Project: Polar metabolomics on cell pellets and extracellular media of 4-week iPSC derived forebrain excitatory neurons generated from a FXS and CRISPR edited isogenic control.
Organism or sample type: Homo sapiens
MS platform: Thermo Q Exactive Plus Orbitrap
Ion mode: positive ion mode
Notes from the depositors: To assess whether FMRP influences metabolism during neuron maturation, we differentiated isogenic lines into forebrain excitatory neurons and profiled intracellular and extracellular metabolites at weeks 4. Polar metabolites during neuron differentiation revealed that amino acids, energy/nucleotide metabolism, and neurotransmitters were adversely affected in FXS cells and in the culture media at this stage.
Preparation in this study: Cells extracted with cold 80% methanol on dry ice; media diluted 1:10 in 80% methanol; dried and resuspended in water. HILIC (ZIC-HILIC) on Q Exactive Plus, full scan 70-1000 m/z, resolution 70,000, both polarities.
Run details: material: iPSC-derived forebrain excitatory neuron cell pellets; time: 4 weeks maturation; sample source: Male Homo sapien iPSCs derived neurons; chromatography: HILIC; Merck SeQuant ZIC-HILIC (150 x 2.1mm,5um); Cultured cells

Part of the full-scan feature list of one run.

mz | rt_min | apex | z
139.123 | 6.72 | 7.8e5 | -
110.072 | 6.72 | 6.2e5 | -
70.068 | 6.72 | 4.0e5 | -
142.086 | 6.72 | 3.5e5 | -
194.048 | 6.72 | 3.4e5 | -
240.095 | 6.75 | 2.7e5 | -
147.044 | 6.77 | 6.3e5 | -
137.082 | 6.77 | 4.4e5 | -
133.105 | 6.77 | 3.5e5 | -
154.027 | 6.77 | 2.1e5 | -
241.155 | 6.77 | 1.7e5 | -
114.055 | 6.80 | 7.6e5 | -
154.098 | 6.80 | 2.5e5 | -
171.075 | 6.80 | 2.4e5 | -
151.098 | 6.80 | 2.2e5 | -
167.093 | 6.80 | 1.9e5 | -
189.123 | 6.80 | 1.3e5 | -
146.154 | 6.82 | 2.3e5 | -
125.038 | 6.82 | 1.6e5 | -
455.185 | 6.82 | 1.1e5 | -
143.082 | 6.84 | 5.2e5 | -
162.104 | 6.84 | 4.8e5 | -
172.133 | 6.84 | 2.6e5 | -
179.093 | 6.84 | 1.8e5 | -
277.083 | 6.84 | 1.6e5 | -
188.071 | 6.84 | 1.4e5 | -
99.067 | 6.84 | 1.2e5 | -
163.133 | 6.84 | 1.1e5 | -
121.065 | 6.84 | 9.9e4 | -
127.087 | 6.87 | 5.5e5 | -
218.114 | 6.87 | 2.9e5 | -
144.102 | 6.87 | 2.1e5 | -
152.071 | 6.87 | 1.6e5 | -
288.203 | 6.87 | 1.5e5 | -
162.096 | 6.87 | 1.2e5 | -
193.144 | 6.87 | 1.1e5 | -
164.930 | 6.87 | 1.0e5 | -
113.060 | 6.87 | 5.3e4 | -
115.123 | 6.89 | 1.1e6 | -
73.077 | 6.89 | 9.2e5 | -
